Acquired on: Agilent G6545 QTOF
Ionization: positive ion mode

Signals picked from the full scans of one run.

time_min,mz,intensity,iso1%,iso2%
0.57,150.951,9.1e3,-,-
0.57,101.003,8.8e3,-,-
0.58,359.182,1.8e4,-,-
0.58,232.118,1.7e4,-,-
0.58,130.050,1.4e4,-,-
0.58,441.187,1.3e4,-,-
0.58,281.150,1.1e4,-,-
0.58,604.308,9.9e3,-,-
0.58,119.073,9.7e3,-,-
0.58,118.086,8.7e3,-,-
0.58,240.086,8.4e3,-,-
0.58,300.156,7.9e3,-,-
0.58,177.055,7.2e3,-,-
0.58,151.039,6.8e3,-,-
0.58,186.113,6.5e3,-,-
0.58,280.166,6.3e3,-,-
0.58,228.123,6.3e3,-,-
0.58,369.057,6.2e3,-,-
0.58,244.117,6.2e3,-,-
0.58,165.106,6.2e3,-,-
0.58,285.108,5.8e3,-,-
0.58,364.161,5.8e3,-,-
0.58,146.059,5.1e3,-,-
0.58,110.976,4.8e3,-,-
0.58,130.088,4.8e3,-,-
0.58,508.203,4.7e3,-,-
0.58,110.070,4.6e3,-,-
0.58,557.127,4.5e3,-,-
0.58,385.022,4.4e3,-,-
0.58,316.163,4.3e3,-,-
0.58,309.145,4.2e3,-,-
0.58,230.103,4.1e3,-,-
0.58,209.128,3.3e3,-,-
0.58,225.124,3.0e3,-,-
0.58,202.144,2.9e3,-,-
0.58,109.029,2.8e3,-,-
0.59,105.045,1.8e4,-,-
0.59,126.091,1.8e4,-,-
0.59,138.055,1.4e4,-,-
0.59,622.381,1.3e4,40,-
0.59,720.403,1.2e4,36,-
0.59,156.102,1.1e4,-,-
0.59,353.084,1.0e4,-,-
0.59,102.054,9.5e3,-,-
0.59,276.144,8.8e3,27,-
0.59,218.175,8.6e3,-,-
0.59,196.097,8.4e3,-,-
0.59,381.079,8.1e3,-,-
0.59,347.217,7.3e3,-,-
0.59,202.108,6.7e3,-,-
0.59,328.140,6.2e3,-,-
0.59,355.061,6.2e3,-,-
0.59,185.029,6.1e3,-,-
0.59,136.075,5.9e3,-,-
0.59,541.153,5.9e3,-,-
0.59,238.093,5.4e3,-,-
0.59,389.193,5.3e3,-,-
0.59,295.178,5.2e3,-,-
0.59,475.176,5.2e3,-,-
0.59,118.065,5.1e3,-,-
0.59,266.149,5.0e3,-,-
0.59,152.904,5.0e3,-,-
0.59,197.164,4.8e3,-,-
0.59,263.996,4.6e3,-,-
0.59,150.127,3.8e3,-,-
0.59,414.186,3.5e3,-,-
0.59,204.124,3.4e3,-,-
0.59,213.160,3.3e3,-,-
0.59,183.149,3.2e3,-,-
0.59,431.028,3.1e3,-,-
0.60,262.129,1.5e4,-,-
0.60,127.979,1.5e4,-,-
0.60,595.177,1.1e4,38,-
0.60,196.132,1.0e4,-,-
0.60,156.980,8.9e3,-,-
0.60,194.068,8.0e3,-,-
0.60,105.070,7.9e3,-,-
0.60,449.130,7.0e3,-,-
0.60,198.008,5.8e3,-,-
0.60,210.112,5.8e3,-,-
0.60,175.920,5.4e3,-,-
0.60,227.103,5.1e3,-,-
0.60,268.106,4.6e3,-,-
0.60,275.124,4.4e3,-,-
0.60,487.081,4.4e3,-,-
0.60,234.994,4.1e3,-,-
0.60,206.997,4.0e3,-,-
0.60,254.958,4.0e3,-,-
0.60,185.129,3.5e3,-,-
0.60,243.134,3.3e3,-,-
0.60,145.007,3.0e3,-,-
0.60,297.104,2.9e3,-,-
0.60,182.082,2.9e3,-,-
0.60,270.930,2.9e3,-,-
0.60,154.123,2.9e3,-,-
0.61,365.106,1.6e4,19,-
0.61,350.145,7.6e3,-,-
0.61,151.123,7.0e3,-,-
0.61,211.144,6.8e3,-,-
0.61,310.096,6.6e3,-,-
0.61,213.980,6.4e3,-,-
0.61,471.110,5.3e3,-,-
0.61,261.021,5.3e3,-,-
0.61,303.103,4.6e3,-,-
0.61,487.142,4.5e3,-,-
0.61,226.108,4.1e3,-,-
0.61,202.029,4.0e3,-,-
0.61,260.160,3.6e3,-,-
0.61,202.987,3.5e3,-,-
0.61,503.116,3.2e3,-,-
0.61,355.099,3.1e3,-,-
0.61,237.123,3.1e3,-,-
0.61,247.057,3.0e3,-,-
0.62,231.084,1.1e4,-,-
0.62,227.175,8.6e3,-,-
0.62,212.091,8.0e3,-,-
0.62,313.134,7.9e3,-,-
0.62,116.071,7.7e3,-,-
0.62,112.076,5.5e3,-,-
0.62,344.184,5.2e3,-,-
0.62,221.126,4.9e3,-,-
0.62,290.123,4.3e3,-,-
0.62,115.086,4.0e3,-,-
0.62,253.113,3.5e3,-,-
0.62,360.182,3.5e3,-,-
0.62,164.074,3.5e3,-,-
0.62,250.191,3.5e3,-,-
0.62,360.150,3.3e3,-,-
0.62,397.209,3.2e3,-,-
0.62,161.002,3.1e3,-,-
0.62,300.105,3.0e3,-,-
0.62,408.129,2.9e3,-,-
0.62,250.228,2.0e4,19,-
0.62,281.106,1.8e4,20,-
0.62,412.197,1.4e4,26,-
0.62,242.100,9.1e3,-,-
0.62,315.190,7.4e3,-,-
0.62,177.956,7.2e3,-,-
0.62,302.197,5.9e3,-,-
0.62,186.149,4.7e3,-,-
0.62,155.002,4.6e3,-,-
0.62,263.089,4.3e3,-,-
0.62,181.981,4.1e3,-,-
0.62,258.073,3.8e3,-,-
0.62,134.893,3.7e3,-,-
0.62,198.114,3.3e3,-,-
0.62,297.059,2.9e3,-,-
0.62,195.945,2.9e3,-,-
0.63,662.185,1.0e4,35,-
0.63,313.212,9.0e3,23,-
0.63,135.092,4.7e3,-,-
0.63,437.155,3.6e3,-,-
0.64,428.191,2.0e4,23,-
0.64,193.930,1.5e4,-,-
0.64,666.202,1.3e4,33,23
0.64,225.160,7.2e3,-,-
0.64,264.170,5.1e3,-,-
0.64,313.175,5.0e3,-,-
0.64,205.134,3.5e3,-,-
0.64,472.181,3.2e3,-,-
0.64,160.133,2.8e3,-,-
0.65,315.105,1.7e4,15,-
0.65,331.079,1.7e4,13,12
0.65,118.921,1.3e4,-,-
0.65,415.208,9.8e3,27,-
0.65,233.150,6.1e3,-,-
0.65,348.112,5.2e3,-,-
0.65,414.083,4.6e3,-,-
0.65,363.166,4.4e3,-,-
0.65,310.148,4.4e3,-,-
0.65,230.139,3.6e3,-,-
0.65,430.056,3.0e3,-,-
0.66,454.023,8.0e3,20,54
0.66,382.144,7.9e3,29,-
0.66,286.160,3.0e3,-,-
0.66,351.175,3.0e3,-,-
0.66,383.218,3.0e3,-,-
0.67,203.139,2.0e4,-,-
0.67,161.107,1.6e4,-,-
0.67,126.037,4.4e3,-,-
0.67,221.165,4.3e3,-,-
0.67,114.092,3.9e3,-,-
0.67,383.094,3.8e3,-,-
0.67,222.160,3.0e3,-,-
0.67,269.186,1.3e4,-,-
0.67,216.097,6.9e3,-,-
0.67,343.186,5.8e3,-,-
0.67,177.139,5.7e3,-,-
0.67,413.227,5.1e3,-,-
0.67,189.124,4.2e3,-,-
0.67,458.203,4.1e3,-,-
0.67,166.135,3.8e3,-,-
0.67,425.200,3.0e3,-,-
0.67,231.145,2.8e3,-,-
0.68,285.181,3.6e3,-,-
0.68,381.213,3.4e3,-,-
0.68,112.050,3.2e3,-,-
0.68,228.161,3.2e3,-,-
0.68,355.207,3.0e3,-,-
0.69,306.101,1.3e4,15,-
0.69,440.239,7.9e3,29,-
0.69,223.144,5.5e3,-,-
0.69,275.137,3.3e3,-,-
0.69,331.137,3.1e3,-,-
0.69,274.177,3.1e3,-,-
0.69,239.212,2.9e3,-,-
0.70,135.101,1.8e4,-,-
0.70,195.153,1.5e4,15,-
0.70,140.144,7.9e3,-,-
0.70,241.191,6.7e3,24,-
0.70,146.060,4.9e3,-,-
0.70,164.107,4.2e3,-,-
0.70,252.170,4.2e3,-,-
0.70,414.176,3.3e3,-,-
0.70,260.109,2.8e3,-,-
0.71,162.115,1.7e4,-,-
0.71,179.118,9.2e3,-,-
0.71,311.107,7.4e3,-,-
0.71,296.075,5.9e3,-,-
0.71,323.075,3.3e3,-,-
0.71,226.144,2.8e3,-,-
0.72,214.107,1.1e4,15,-
0.72,180.139,4.1e3,-,-
0.72,304.112,4.0e3,-,-
0.72,248.176,3.7e3,-,-
0.72,357.212,3.1e3,-,-
0.72,295.165,3.0e3,-,-
0.72,560.233,2.8e3,-,-
0.72,316.139,1.0e4,-,-
0.72,309.181,6.3e3,-,-
0.72,557.127,5.7e3,28,-
0.72,154.087,3.9e3,-,-
0.72,259.176,3.2e3,-,-
0.72,345.152,3.0e3,-,-
0.72,289.213,3.0e3,-,-
0.72,275.017,2.9e3,-,-
0.72,306.137,2.8e3,-,-
0.73,259.043,9.3e3,-,-
0.73,279.173,7.2e3,-,-
0.73,374.200,7.1e3,-,-
0.73,283.166,6.7e3,22,-
0.73,256.176,6.5e3,-,-
0.73,268.019,4.5e3,-,-
0.74,360.019,1.5e4,19,52
0.74,541.153,9.8e3,26,-
0.74,238.108,9.7e3,-,-
0.74,277.105,7.0e3,-,-
0.74,333.092,6.8e3,-,-
0.74,254.100,6.2e3,-,-
0.74,395.182,4.0e3,-,-
0.74,536.198,3.7e3,-,-
0.74,147.044,3.5e3,-,-
0.74,247.165,3.5e3,-,-
0.75,115.076,1.3e4,-,-
0.75,231.171,4.3e3,-,-
0.75,286.054,4.2e3,-,-
0.75,246.206,3.5e3,-,-
0.76,563.227,1.3e4,30,-
0.76,303.228,6.0e3,27,-
0.76,312.164,5.9e3,-,-
0.76,133.086,5.7e3,-,-
0.76,349.060,5.0e3,27,-
0.76,267.125,4.6e3,-,-
0.77,312.106,1.4e4,18,-
0.77,410.218,9.8e3,25,-
0.77,138.091,6.5e3,-,-
0.77,272.113,5.3e3,-,-
0.77,282.114,4.5e3,-,-
0.77,328.081,4.5e3,-,-
0.77,275.110,8.1e3,28,-
0.77,203.085,4.0e3,-,-
0.77,298.168,3.1e3,-,-
0.77,364.101,2.8e3,-,-
0.78,210.112,3.4e3,-,-
0.78,130.087,3.3e3,-,-
0.78,296.153,2.9e3,-,-
0.79,349.170,4.2e3,-,-
0.79,305.186,2.9e3,-,-
0.80,404.222,5.8e3,27,-
0.80,254.139,4.7e3,-,-
0.80,304.108,3.7e3,-,-
0.81,150.091,7.4e3,-,-
0.81,176.109,3.5e3,-,-
0.81,201.138,3.0e3,-,-
0.82,225.076,6.6e3,16,-
0.82,383.131,3.9e3,-,-
0.82,359.121,2.7e3,-,-
0.82,207.066,4.2e3,-,-
0.83,163.040,3.6e3,-,-
0.84,343.136,5.3e3,-,-
0.85,144.081,1.5e4,13,-
0.85,159.092,1.2e4,16,-
0.85,624.228,1.0e4,33,11
0.85,143.073,9.1e3,-,-
0.85,278.186,6.9e3,-,-
0.85,170.061,6.3e3,22,-
0.85,130.064,6.1e3,-,-
0.85,117.058,4.1e3,-,-
0.86,118.065,1.3e4,12,-
0.86,132.081,9.1e3,-,-
0.86,422.228,6.2e3,33,-
0.86,142.065,4.7e3,-,-
0.86,115.054,3.6e3,-,-
0.86,359.126,3.7e3,-,-
0.86,546.197,3.0e3,45,-
0.88,426.212,1.4e4,30,10
0.88,267.171,5.3e3,23,-
0.88,361.233,3.1e3,-,-
0.89,179.154,1.4e4,14,-
0.89,157.084,8.5e3,-,-
0.90,144.982,1.2e4,-,-
0.90,110.061,5.8e3,-,-
0.90,135.101,4.3e3,-,-
0.90,137.023,4.1e3,-,-
0.90,411.090,4.0e3,-,-
0.91,406.135,4.3e3,24,-
0.91,319.223,4.1e3,-,-
0.91,240.988,3.9e3,-,-
0.91,382.022,3.7e3,-,-
0.91,170.081,3.6e3,-,-
0.91,440.228,6.6e3,28,-
0.91,142.962,5.5e3,-,-
0.91,231.171,4.2e3,-,-
0.92,297.181,1.1e4,26,-
0.92,331.136,4.7e3,-,-
0.93,369.116,4.9e3,23,-
0.94,365.115,1.1e4,-,-
0.94,340.109,5.6e3,-,-
0.95,289.126,1.2e4,21,-
0.96,137.061,5.7e3,-,-
0.96,195.149,4.1e3,-,-
0.96,305.100,3.6e3,33,-
0.96,493.155,3.0e3,-,-
0.96,355.080,1.9e4,21,11
0.96,379.100,1.5e4,23,-
0.96,195.065,1.4e4,17,-
0.96,381.079,1.1e4,25,-
0.96,217.155,6.1e3,-,-
0.96,112.076,4.3e3,-,-
0.96,453.137,3.2e3,-,-
0.96,155.070,2.9e3,-,-
0.96,395.072,2.8e3,-,-
0.97,441.071,9.1e3,22,-
0.97,457.043,4.9e3,-,-
0.97,411.037,4.6e3,-,-
0.97,353.096,4.4e3,-,-
0.98,198.037,9.8e3,20,-
0.98,290.011,4.2e3,-,-
0.98,182.985,4.0e3,-,-
0.98,294.101,4.0e3,-,-
0.98,145.033,3.5e3,-,-
0.99,345.095,1.4e4,16,-
0.99,359.218,9.7e3,-,-
0.99,327.192,9.5e3,-,-
0.99,279.175,4.3e3,22,-
0.99,149.060,3.9e3,-,-
1.00,319.151,6.1e3,22,-
1.00,310.213,4.4e3,-,-
1.01,606.218,4.1e3,34,-
1.01,324.166,3.6e3,-,-
1.01,188.107,1.5e4,14,-
1.01,138.965,5.5e3,-,-
1.02,155.155,9.2e3,-,-
1.02,264.207,4.5e3,24,-
1.03,331.118,9.8e3,-,-
1.03,351.105,7.7e3,23,-
1.03,387.213,5.2e3,-,-
1.03,237.123,2.8e3,-,-
1.04,305.158,1.4e4,16,-
1.05,192.959,9.8e3,18,-
1.05,339.047,9.5e3,19,-
1.05,283.175,9.1e3,16,-
1.05,359.170,3.5e3,-,-
1.05,367.082,3.4e3,-,-
1.05,332.133,3.0e3,-,-
1.06,121.029,1.9e4,10,-
1.06,325.051,1.4e4,-,-
1.06,355.012,1.2e4,18,11
1.06,300.202,1.1e4,15,21
1.06,371.132,9.3e3,21,49
1.06,127.039,5.9e3,-,-
1.06,385.045,5.3e3,-,-
1.06,318.120,4.5e3,-,-
1.06,398.122,2.8e3,-,-
1.06,365.106,1.6e4,20,-
1.06,233.985,1.1e4,22,-
1.06,170.024,6.1e3,22,-
1.06,354.005,3.7e3,-,-
1.06,349.127,3.3e3,-,-
1.06,321.132,3.1e3,-,-
1.06,360.163,3.1e3,-,-
1.07,176.986,1.2e4,9,-
1.07,382.148,7.7e3,-,-
1.07,387.106,6.3e3,-,-
1.07,285.095,4.3e3,22,-
1.07,154.087,2.8e3,-,-
1.08,415.208,1.1e4,26,-
1.08,387.163,5.5e3,25,-
1.08,383.135,4.1e3,-,-
1.08,115.092,3.8e3,-,-
